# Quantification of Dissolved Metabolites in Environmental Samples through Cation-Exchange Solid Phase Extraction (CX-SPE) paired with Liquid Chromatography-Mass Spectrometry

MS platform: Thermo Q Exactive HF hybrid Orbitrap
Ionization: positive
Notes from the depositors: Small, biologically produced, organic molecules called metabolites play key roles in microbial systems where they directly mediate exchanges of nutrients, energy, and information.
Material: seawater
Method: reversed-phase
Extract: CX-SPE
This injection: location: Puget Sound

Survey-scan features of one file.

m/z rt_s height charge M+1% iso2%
143.066 294 1.4e5 - - -
483.097 294 1.3e5 1 52 -
123.097 294 1.1e5 - - -
300.096 294 9.1e4 - - -
617.186 294 8.8e4 - - -
222.889 294 8.1e4 - - -
152.095 294 7.9e4 - - -
283.065 294 7.5e4 - - -
618.192 294 6.3e4 - - -
445.150 294 6.2e4 - - -
193.131 295 4.1e5 - - -
172.070 295 3.7e5 - - -
188.564 295 3.3e5 - - -
150.552 295 3.2e5 1 18 -
172.146 295 1.8e5 - - -
234.158 295 1.1e5 - - -
201.160 295 9.2e4 - - -
305.075 295 7.3e4 - - -
264.048 295 7.1e4 - - -
175.117 295 7.0e4 - - -
121.083 295 6.3e4 - - -
132.078 295 1.5e5 - - -
159.041 295 1.1e5 - - -
152.071 295 9.0e4 - - -
250.051 295 1.3e5 - - -
150.085 295 1.0e5 - - -
179.090 295 8.1e4 - - -
372.250 295 8.1e4 - - -
326.085 296 8.6e4 - - -
218.081 296 7.1e4 - - -
181.086 296 6.8e4 - - -
102.028 296 6.4e4 - - -
274.202 296 1.2e5 - - -
273.127 297 2.0e5 1 15 -
209.154 297 6.3e4 - - -
153.091 297 1.4e5 - - -
188.564 297 3.5e5 - - -
188.165 298 1.1e5 - - -
298.144 298 9.8e4 - - -
149.060 299 9.3e4 - - -
250.087 301 9.9e4 - - -
240.196 301 7.2e4 - - -
123.081 303 1.0e5 - - -
254.118 303 1.2e5 - - -
157.043 304 7.9e4 - - -
102.028 304 7.7e4 - - -
184.133 304 4.2e5 1 13 -
188.564 304 3.5e5 - - -
111.044 306 1.0e5 - - -
195.065 306 7.6e4 - - -
342.080 306 7.2e4 - - -
221.060 307 2.7e5 1 12 -
189.112 307 2.6e5 1 9 -
175.573 307 2.3e5 2 18 -
309.113 307 1.8e5 - - -
268.086 307 2.9e5 1 13 -
171.102 307 2.6e5 - - -
125.096 307 1.3e5 - - -
284.058 307 6.3e4 - - -
162.092 307 2.2e5 1 10 -
202.050 307 6.3e4 - - -
155.053 308 1.9e5 - - -
213.160 309 1.7e5 - - -
192.066 309 1.2e5 - - -
288.160 309 7.9e4 - - -
188.564 310 3.4e5 - - -
164.107 310 6.8e4 - - -
328.101 310 4.3e5 1 19 -
102.533 310 2.7e5 - - -
214.110 310 8.9e4 - - -
330.228 311 9.9e4 - - -
102.041 311 7.8e4 - - -
186.019 311 7.4e4 - - -
267.159 312 9.8e4 - - -
102.028 313 8.1e4 - - -
231.048 313 1.0e5 - - -
114.039 313 8.4e4 - - -
324.123 313 8.2e4 - - -
161.565 313 1.2e5 - - -
188.564 314 3.4e5 - - -
179.107 315 3.6e5 1 13 -
211.079 316 1.6e5 - - -
245.067 316 7.6e4 - - -
192.066 316 7.5e4 - - -
350.083 316 2.0e5 1 18 -
214.110 316 7.7e4 - - -
184.133 316 2.3e5 1 12 -
174.995 316 7.2e4 - - -
288.196 317 9.3e4 - - -
240.196 317 1.2e5 - - -
202.144 317 1.2e5 - - -
238.180 317 9.7e4 - - -
316.155 317 8.0e4 - - -
344.207 317 7.5e4 - - -
102.028 318 9.0e4 - - -
156.060 318 2.3e5 - - -
211.097 319 3.4e5 1 11 -
256.155 319 1.5e5 1 15 -
105.034 319 1.5e5 - - -
165.091 319 6.9e4 - - -
